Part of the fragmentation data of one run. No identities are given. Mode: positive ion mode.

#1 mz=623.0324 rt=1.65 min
269.938 / 6; 289.942 / 9; 331.952 / 15; 333.947 / 5; 351.957 / 9; 353.954 / 7; 393.971 / 24; 395.967 / 5; 413.978 / 15; 415.972 / 15; 455.986 / 21; 457.983 / 8; 475.993 / 23; 477.990 / 44; 540.007 / 100; 541.007 / 13; 558.017 / 35; 623.033 / 88

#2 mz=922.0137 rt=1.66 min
581.949 / 1; 622.037 / 1; 623.978 / 1; 640.351 / 1; 677.892 / 1; 677.957 / 1; 677.999 / 1; 679.979 / 1; 789.932 / 1; 790.000 / 2; 790.980 / 1; 922.013 / 100

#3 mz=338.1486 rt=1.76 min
132.050 / 6; 145.078 / 7; 146.099 / 6; 150.081 / 6; 201.101 / 100; 202.105 / 19; 205.099 / 24; 206.106 / 11; 210.050 / 28; 217.097 / 9; 237.105 / 10; 238.046 / 7; 255.079 / 9; 265.139 / 7; 310.149 / 59; 311.168 / 12; 331.100 / 7; 338.152 / 14

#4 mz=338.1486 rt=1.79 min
145.071 / 10; 147.100 / 7; 173.077 / 11; 173.113 / 17; 177.104 / 15; 199.121 / 10; 201.099 / 100; 202.108 / 16; 205.098 / 27; 206.098 / 8; 209.111 / 13; 210.057 / 38; 211.057 / 10; 238.054 / 12; 255.071 / 10; 310.154 / 37; 311.163 / 9; 331.220 / 9

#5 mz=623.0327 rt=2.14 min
289.945 / 7; 290.924 / 5; 331.951 / 13; 351.958 / 7; 353.954 / 6; 393.968 / 26; 413.977 / 15; 415.974 / 13; 455.987 / 22; 457.984 / 6; 475.993 / 24; 477.989 / 41; 478.978 / 5; 540.006 / 100; 541.012 / 12; 558.015 / 35; 559.023 / 5; 623.033 / 94

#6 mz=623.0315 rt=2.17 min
125.992 / 5; 289.943 / 7; 331.954 / 15; 333.946 / 5; 351.961 / 9; 353.959 / 5; 393.969 / 26; 413.978 / 16; 415.970 / 15; 455.986 / 21; 457.986 / 7; 475.994 / 23; 477.989 / 40; 478.989 / 6; 540.006 / 100; 541.005 / 10; 558.019 / 33; 623.032 / 93

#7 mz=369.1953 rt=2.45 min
196.092 / 100; 197.100 / 11; 197.122 / 10; 199.092 / 7; 200.107 / 11; 226.087 / 13; 229.098 / 17; 243.110 / 10; 245.056 / 7; 245.094 / 24; 257.091 / 8; 271.104 / 24; 273.106 / 9; 287.107 / 8; 289.119 / 23; 317.096 / 7; 317.121 / 9; 359.247 / 9

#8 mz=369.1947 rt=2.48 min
179.054 / 5; 180.069 / 4; 196.029 / 4; 196.094 / 100; 197.098 / 15; 201.108 / 4; 227.073 / 4; 229.097 / 8; 243.116 / 8; 245.081 / 5; 266.074 / 4; 271.101 / 13; 272.110 / 5; 281.099 / 5; 282.099 / 4; 287.103 / 5; 289.116 / 4; 311.940 / 4

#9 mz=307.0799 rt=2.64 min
186.109 / 27; 199.122 / 15; 204.046 / 21; 214.112 / 21; 217.114 / 13; 227.114 / 98; 228.127 / 28; 241.109 / 17; 245.102 / 14; 245.125 / 18; 259.143 / 15; 273.122 / 56; 274.120 / 32; 275.138 / 14; 287.137 / 100; 288.132 / 22; 305.149 / 17; 307.083 / 15

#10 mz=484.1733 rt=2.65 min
134.025 / 6; 204.060 / 14; 226.084 / 6; 228.084 / 8; 229.094 / 15; 243.110 / 7; 253.095 / 6; 257.093 / 45; 258.101 / 12; 271.106 / 100; 272.071 / 6; 272.113 / 10; 273.112 / 7; 299.100 / 27; 300.104 / 12; 301.086 / 6; 317.114 / 35; 318.108 / 13

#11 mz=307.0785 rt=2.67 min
123.079 / 14; 124.085 / 25; 185.104 / 16; 186.113 / 17; 199.121 / 20; 204.043 / 27; 214.106 / 20; 227.117 / 100; 228.117 / 17; 241.101 / 13; 245.130 / 21; 246.137 / 13; 259.146 / 20; 273.122 / 64; 274.131 / 18; 287.138 / 92; 288.140 / 22; 305.145 / 13

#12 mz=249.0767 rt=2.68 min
105.063 / 11; 115.051 / 17; 117.068 / 35; 119.089 / 11; 120.089 / 9; 128.057 / 20; 129.068 / 32; 145.063 / 100; 146.073 / 24; 147.080 / 29; 157.067 / 33; 159.078 / 8; 160.055 / 7; 173.056 / 17; 174.064 / 11; 175.078 / 11; 185.058 / 71; 186.063 / 12

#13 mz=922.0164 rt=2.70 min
226.026 / 1; 301.069 / 13; 302.069 / 2; 303.021 / 1; 303.068 / 1; 323.080 / 1; 390.131 / 1; 403.014 / 1; 439.050 / 1; 467.021 / 1; 562.399 / 1; 648.165 / 1; 657.952 / 1; 677.980 / 3; 712.257 / 1; 789.921 / 1; 790.005 / 3; 922.016 / 100

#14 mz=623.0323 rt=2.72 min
289.941 / 8; 290.926 / 5; 331.955 / 13; 351.958 / 9; 353.954 / 6; 373.966 / 5; 393.971 / 25; 413.975 / 15; 415.975 / 15; 455.988 / 23; 457.983 / 6; 475.993 / 21; 477.989 / 37; 478.992 / 6; 540.005 / 100; 541.011 / 11; 558.019 / 31; 623.031 / 82

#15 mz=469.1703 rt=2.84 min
123.054 / 75; 124.058 / 7; 125.077 / 5; 140.060 / 5; 169.006 / 5; 169.062 / 100; 225.079 / 9; 239.095 / 5; 241.062 / 5; 241.098 / 21; 255.115 / 7; 265.085 / 5; 283.105 / 11; 294.043 / 5; 302.129 / 6; 363.156 / 5; 404.138 / 5; 409.148 / 7

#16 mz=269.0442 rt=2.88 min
107.993 / 62; 109.984 / 7; 115.984 / 5; 116.017 / 20; 118.030 / 67; 119.028 / 8; 120.032 / 11; 120.084 / 7; 121.089 / 6; 150.004 / 100; 150.999 / 8; 181.074 / 6; 223.085 / 7; 224.092 / 6; 225.100 / 7; 227.102 / 6; 228.089 / 6; 229.054 / 5

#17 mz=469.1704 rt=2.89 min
107.060 / 5; 123.054 / 77; 124.060 / 11; 169.059 / 100; 170.064 / 12; 225.075 / 4; 227.120 / 4; 229.104 / 5; 241.070 / 6; 241.091 / 8; 255.083 / 4; 255.116 / 6; 283.106 / 5; 297.127 / 3; 301.116 / 3; 302.125 / 3; 407.139 / 3; 407.174 / 8

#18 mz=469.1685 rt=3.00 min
123.054 / 71; 169.008 / 4; 169.060 / 100; 170.022 / 4; 170.063 / 12; 225.065 / 3; 226.070 / 4; 227.122 / 4; 241.096 / 9; 253.077 / 3; 254.104 / 3; 255.059 / 4; 255.112 / 16; 256.119 / 4; 271.105 / 6; 283.101 / 4; 301.116 / 6; 302.122 / 4

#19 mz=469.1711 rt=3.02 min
123.054 / 92; 124.056 / 7; 169.061 / 100; 170.062 / 6; 225.075 / 2; 227.101 / 2; 229.095 / 2; 240.030 / 3; 241.062 / 3; 241.097 / 11; 242.101 / 2; 255.114 / 11; 256.123 / 4; 258.117 / 2; 283.093 / 6; 284.116 / 3; 285.117 / 3; 301.111 / 3

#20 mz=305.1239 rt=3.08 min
132.080 / 11; 146.058 / 18; 147.089 / 15; 174.096 / 17; 175.083 / 29; 186.066 / 13; 200.081 / 14; 201.088 / 12; 205.107 / 36; 217.107 / 100; 218.113 / 11; 233.105 / 20; 234.120 / 44; 245.063 / 11; 245.099 / 55; 260.101 / 51; 262.106 / 11; 277.131 / 12

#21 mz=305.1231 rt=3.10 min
124.045 / 11; 164.074 / 9; 175.088 / 16; 187.079 / 9; 188.074 / 9; 203.097 / 11; 205.110 / 33; 206.103 / 10; 217.110 / 100; 229.097 / 19; 234.117 / 26; 245.105 / 43; 247.105 / 10; 257.092 / 10; 260.098 / 36; 262.086 / 9; 277.133 / 27; 278.130 / 12

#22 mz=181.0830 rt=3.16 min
97.048 / 6; 97.957 / 7; 107.985 / 7; 120.044 / 100; 121.043 / 11; 123.062 / 7; 131.973 / 12; 136.077 / 6; 141.938 / 6; 148.976 / 9; 153.102 / 6; 162.053 / 15; 163.038 / 6; 165.061 / 6; 179.146 / 6

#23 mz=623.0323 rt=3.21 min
125.992 / 5; 287.950 / 5; 289.941 / 8; 331.952 / 14; 333.950 / 5; 351.960 / 11; 393.971 / 24; 413.977 / 15; 415.974 / 15; 455.987 / 24; 457.986 / 6; 475.992 / 22; 477.990 / 43; 478.979 / 5; 540.007 / 100; 541.006 / 12; 558.018 / 34; 623.033 / 90

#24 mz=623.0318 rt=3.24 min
269.939 / 6; 289.943 / 8; 290.928 / 6; 291.941 / 5; 331.952 / 11; 351.957 / 8; 353.953 / 6; 393.969 / 26; 413.976 / 12; 415.975 / 13; 455.988 / 22; 457.987 / 8; 475.994 / 27; 477.989 / 44; 540.006 / 100; 541.012 / 14; 558.016 / 34; 623.033 / 95

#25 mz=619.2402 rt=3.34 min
158.023 / 12; 255.112 / 85; 256.114 / 17; 283.108 / 16; 301.118 / 65; 302.116 / 12; 331.955 / 10; 351.957 / 8; 393.971 / 21; 413.977 / 13; 415.973 / 15; 455.985 / 21; 457.984 / 8; 475.992 / 25; 477.990 / 39; 540.007 / 100; 541.016 / 8; 558.018 / 36

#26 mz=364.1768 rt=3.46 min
107.083 / 16; 135.117 / 23; 136.043 / 17; 141.125 / 18; 147.114 / 21; 214.085 / 15; 240.086 / 17; 241.097 / 81; 242.102 / 17; 255.075 / 16; 255.112 / 100; 256.082 / 20; 256.115 / 32; 268.136 / 29; 273.125 / 24; 274.130 / 15; 283.096 / 17; 301.108 / 18

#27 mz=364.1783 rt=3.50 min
134.065 / 12; 164.070 / 13; 227.085 / 22; 227.116 / 23; 239.080 / 15; 240.086 / 33; 241.097 / 65; 242.106 / 29; 253.094 / 14; 255.114 / 100; 256.115 / 16; 258.100 / 20; 273.081 / 25; 273.122 / 31; 283.105 / 42; 284.107 / 15; 287.141 / 40; 301.112 / 13

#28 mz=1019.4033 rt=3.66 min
323.098 / 13; 324.101 / 2; 355.125 / 100; 356.127 / 19; 357.129 / 3

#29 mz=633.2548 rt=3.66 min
227.087 / 3; 227.113 / 5; 241.097 / 6; 255.111 / 100; 256.116 / 17; 257.125 / 5; 283.106 / 12; 284.109 / 2; 297.168 / 3; 301.117 / 52; 302.119 / 13; 303.129 / 2

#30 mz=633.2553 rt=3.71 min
227.081 / 2; 227.117 / 4; 240.088 / 2; 241.098 / 9; 242.102 / 2; 255.112 / 100; 256.115 / 16; 257.127 / 15; 266.083 / 3; 283.106 / 24; 284.108 / 5; 285.124 / 2; 301.116 / 75; 302.119 / 12; 303.128 / 8

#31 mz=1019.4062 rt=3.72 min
279.112 / 2; 301.116 / 7; 302.119 / 2; 303.128 / 3; 323.099 / 41; 324.104 / 7; 325.113 / 7; 355.125 / 100; 356.128 / 17; 357.138 / 75; 358.143 / 10

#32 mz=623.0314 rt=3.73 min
287.945 / 7; 289.944 / 7; 291.938 / 6; 331.952 / 12; 351.961 / 11; 353.959 / 8; 373.966 / 7; 393.972 / 23; 413.978 / 16; 415.972 / 15; 455.988 / 24; 475.994 / 28; 477.989 / 41; 478.987 / 7; 540.005 / 100; 541.006 / 13; 558.018 / 39; 623.033 / 94

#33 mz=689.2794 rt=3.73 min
136.042 / 3; 257.128 / 4; 279.114 / 7; 281.123 / 12; 283.106 / 3; 299.132 / 7; 301.116 / 4; 303.130 / 5; 323.100 / 57; 324.051 / 4; 324.100 / 11; 325.114 / 69; 326.119 / 9; 327.122 / 4; 355.125 / 26; 356.130 / 5; 357.139 / 100; 358.141 / 15

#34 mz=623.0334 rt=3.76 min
269.937 / 5; 289.946 / 7; 331.955 / 11; 351.960 / 10; 353.954 / 5; 373.965 / 5; 393.967 / 21; 413.976 / 15; 415.973 / 11; 455.987 / 16; 457.980 / 5; 475.994 / 25; 477.988 / 40; 478.991 / 5; 540.007 / 100; 541.007 / 12; 558.016 / 33; 623.035 / 97

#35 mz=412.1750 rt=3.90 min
157.016 / 11; 158.023 / 63; 159.024 / 3; 160.017 / 2; 277.141 / 100; 278.142 / 12

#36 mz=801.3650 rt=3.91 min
158.023 / 19; 277.140 / 100; 278.146 / 15; 412.114 / 2; 412.174 / 23; 413.178 / 6

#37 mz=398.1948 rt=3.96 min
147.115 / 4; 149.107 / 5; 157.016 / 13; 158.023 / 100; 159.024 / 11; 160.018 / 6; 161.133 / 4; 162.027 / 4; 165.083 / 4; 185.126 / 4; 208.056 / 4; 253.089 / 5; 261.143 / 5; 263.103 / 4; 263.161 / 50; 264.165 / 9; 265.108 / 4; 283.169 / 4

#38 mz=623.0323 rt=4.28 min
287.944 / 5; 289.944 / 6; 331.951 / 11; 333.951 / 5; 351.957 / 8; 353.955 / 5; 393.968 / 20; 413.977 / 16; 415.973 / 16; 455.986 / 17; 457.983 / 5; 475.992 / 22; 477.988 / 37; 478.988 / 5; 540.006 / 94; 541.010 / 12; 558.017 / 34; 623.031 / 100

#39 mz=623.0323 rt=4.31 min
269.938 / 5; 289.942 / 8; 331.952 / 12; 351.961 / 9; 353.959 / 5; 373.965 / 5; 393.967 / 22; 413.975 / 15; 415.972 / 14; 455.987 / 21; 457.984 / 6; 475.993 / 25; 477.989 / 41; 478.980 / 5; 540.005 / 100; 541.006 / 10; 558.018 / 36; 623.031 / 97

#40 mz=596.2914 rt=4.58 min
135.116 / 5; 148.004 / 32; 287.142 / 10; 540.267 / 8; 542.292 / 19; 543.277 / 5; 558.263 / 8; 560.229 / 10; 560.281 / 17; 561.282 / 6; 576.262 / 8; 576.294 / 9; 578.274 / 14; 579.272 / 5; 579.306 / 7; 580.284 / 5; 594.279 / 19; 596.290 / 100

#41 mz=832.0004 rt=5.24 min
201.161 / 3; 215.182 / 4; 356.184 / 3; 381.317 / 5; 506.327 / 100; 507.331 / 32; 508.334 / 10; 509.334 / 3; 524.331 / 6; 528.310 / 13; 529.317 / 4; 544.277 / 5; 546.322 / 16; 547.326 / 6; 564.246 / 3; 564.333 / 29; 565.329 / 8; 586.317 / 6

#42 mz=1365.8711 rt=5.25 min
506.328 / 100; 507.332 / 33; 508.332 / 12; 524.339 / 76; 525.340 / 22; 526.339 / 7; 542.352 / 27; 543.352 / 11; 546.328 / 5; 564.333 / 89; 565.338 / 34; 566.335 / 11; 1083.702 / 18; 1084.709 / 13; 1085.695 / 7; 1105.679 / 21; 1106.684 / 17; 1107.688 / 6

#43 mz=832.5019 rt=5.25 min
215.185 / 2; 381.309 / 4; 396.213 / 2; 506.329 / 100; 507.255 / 3; 507.329 / 32; 508.331 / 9; 524.331 / 5; 528.312 / 20; 529.310 / 4; 544.282 / 6; 546.323 / 20; 547.318 / 6; 564.334 / 37; 565.335 / 12; 566.328 / 2; 586.315 / 5; 587.322 / 3

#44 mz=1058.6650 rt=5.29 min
201.160 / 2; 365.316 / 4; 381.308 / 2; 383.330 / 9; 401.341 / 7; 463.280 / 7; 464.296 / 2; 481.297 / 6; 506.328 / 100; 507.331 / 29; 508.331 / 11; 524.335 / 8; 525.348 / 3; 542.348 / 2; 564.327 / 4

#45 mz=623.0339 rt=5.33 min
269.939 / 5; 289.944 / 8; 291.937 / 5; 331.953 / 13; 351.960 / 11; 353.956 / 6; 393.971 / 23; 413.977 / 15; 415.971 / 15; 455.986 / 22; 457.983 / 9; 475.992 / 26; 477.989 / 39; 478.983 / 5; 540.006 / 100; 541.009 / 13; 558.017 / 35; 623.030 / 91

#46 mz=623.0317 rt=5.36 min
269.936 / 4; 287.947 / 5; 289.944 / 5; 331.953 / 11; 351.961 / 8; 353.955 / 6; 373.966 / 5; 393.970 / 23; 413.977 / 15; 415.972 / 14; 455.987 / 19; 457.982 / 6; 475.994 / 22; 477.989 / 35; 540.006 / 100; 541.010 / 11; 558.016 / 30; 623.032 / 93

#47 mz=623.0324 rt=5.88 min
267.939 / 5; 289.946 / 6; 291.938 / 5; 331.956 / 13; 351.958 / 8; 373.963 / 4; 393.970 / 22; 413.976 / 18; 415.971 / 14; 455.989 / 21; 457.982 / 7; 475.997 / 26; 477.989 / 34; 540.004 / 100; 541.016 / 11; 558.020 / 36; 571.362 / 4; 623.030 / 98

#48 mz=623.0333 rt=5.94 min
269.935 / 5; 289.940 / 8; 329.960 / 5; 331.956 / 11; 351.958 / 6; 353.956 / 5; 393.970 / 22; 411.981 / 5; 413.972 / 17; 415.971 / 13; 455.988 / 23; 457.987 / 6; 475.996 / 22; 477.986 / 32; 540.006 / 100; 541.003 / 12; 558.014 / 27; 623.029 / 87

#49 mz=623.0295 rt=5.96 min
125.990 / 5; 204.974 / 6; 289.941 / 9; 290.926 / 6; 311.946 / 5; 331.954 / 13; 351.961 / 11; 393.970 / 23; 413.974 / 13; 415.977 / 12; 455.986 / 22; 457.984 / 6; 475.995 / 22; 477.988 / 36; 540.007 / 100; 541.008 / 11; 558.014 / 32; 623.033 / 95

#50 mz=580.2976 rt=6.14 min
148.002 / 5; 190.956 / 4; 327.066 / 4; 349.060 / 5; 350.071 / 3; 521.260 / 8; 522.262 / 4; 539.272 / 43; 540.268 / 17; 544.285 / 5; 557.144 / 4; 557.278 / 100; 558.280 / 33; 559.290 / 10; 562.272 / 12; 575.292 / 14; 577.290 / 4; 580.291 / 12

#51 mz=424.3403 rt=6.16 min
95.082 / 8; 107.085 / 5; 109.099 / 11; 121.095 / 3; 123.115 / 5; 133.099 / 5; 144.099 / 29; 145.106 / 5; 149.128 / 5; 175.145 / 3; 189.162 / 5; 235.243 / 5; 245.227 / 10; 263.232 / 20; 264.243 / 5; 365.269 / 63; 366.267 / 12; 424.339 / 100

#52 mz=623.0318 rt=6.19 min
245.078 / 8; 289.946 / 7; 299.122 / 21; 327.078 / 12; 331.952 / 10; 351.961 / 9; 393.970 / 20; 413.980 / 15; 415.972 / 14; 455.986 / 19; 457.982 / 7; 475.994 / 21; 477.986 / 38; 539.911 / 6; 540.007 / 100; 541.009 / 14; 558.017 / 31; 623.032 / 100

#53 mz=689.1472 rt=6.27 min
327.056 / 5; 327.083 / 4; 328.079 / 4; 341.092 / 4; 341.188 / 4; 342.098 / 5; 347.210 / 6; 349.055 / 76; 349.221 / 3; 350.066 / 17; 350.243 / 3; 363.074 / 100; 364.077 / 24; 365.091 / 7; 365.133 / 36; 366.145 / 5; 367.055 / 6; 381.073 / 3

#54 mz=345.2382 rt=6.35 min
105.013 / 3; 141.993 / 3; 152.062 / 6; 153.068 / 11; 168.053 / 3; 184.074 / 7; 187.029 / 4; 215.028 / 10; 229.100 / 9; 233.034 / 46; 234.031 / 4; 244.080 / 3; 251.048 / 22; 309.074 / 3; 326.993 / 9; 327.075 / 100; 328.080 / 32; 345.236 / 18

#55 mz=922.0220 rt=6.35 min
132.990 / 3; 197.080 / 4; 301.139 / 29; 302.143 / 6; 308.848 / 4; 335.107 / 3; 367.177 / 4; 371.139 / 4; 372.710 / 3; 431.839 / 3; 554.089 / 3; 586.297 / 3; 620.237 / 4; 643.995 / 3; 678.027 / 3; 922.018 / 100

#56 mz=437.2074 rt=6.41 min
149.022 / 12; 195.011 / 35; 204.018 / 15; 223.044 / 13; 241.001 / 31; 259.013 / 15; 271.085 / 25; 279.049 / 10; 283.086 / 12; 297.065 / 100; 298.067 / 12; 315.073 / 44; 353.126 / 36; 371.006 / 21; 371.138 / 8; 389.018 / 12; 409.188 / 27; 427.066 / 19

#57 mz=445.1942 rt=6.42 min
105.032 / 42; 149.023 / 82; 193.994 / 36; 200.981 / 30; 202.997 / 30; 212.984 / 31; 227.973 / 31; 228.978 / 53; 238.964 / 65; 283.025 / 35; 295.027 / 47; 324.976 / 36; 342.988 / 58; 351.088 / 96; 381.038 / 27; 386.978 / 35; 413.032 / 100; 443.108 / 31

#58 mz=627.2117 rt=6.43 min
199.021 / 2; 297.060 / 3; 301.140 / 100; 302.142 / 14; 349.057 / 13; 350.057 / 3; 624.009 / 2; 624.037 / 2

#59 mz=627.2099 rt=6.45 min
301.139 / 100; 302.144 / 20; 303.144 / 3; 347.219 / 3; 349.059 / 14; 350.059 / 3; 624.036 / 3

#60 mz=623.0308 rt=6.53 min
125.992 / 6; 165.090 / 10; 301.140 / 28; 327.077 / 27; 328.079 / 7; 331.951 / 11; 351.958 / 10; 393.972 / 22; 413.977 / 15; 415.971 / 14; 455.986 / 18; 475.993 / 26; 477.988 / 44; 478.985 / 7; 540.006 / 99; 541.001 / 13; 558.018 / 36; 623.035 / 100

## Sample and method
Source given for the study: animalia
Acquired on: maXis
Preparation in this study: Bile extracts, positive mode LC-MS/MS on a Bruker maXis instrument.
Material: bile
Method: positive mode LC-MS/MS, maXis
Title: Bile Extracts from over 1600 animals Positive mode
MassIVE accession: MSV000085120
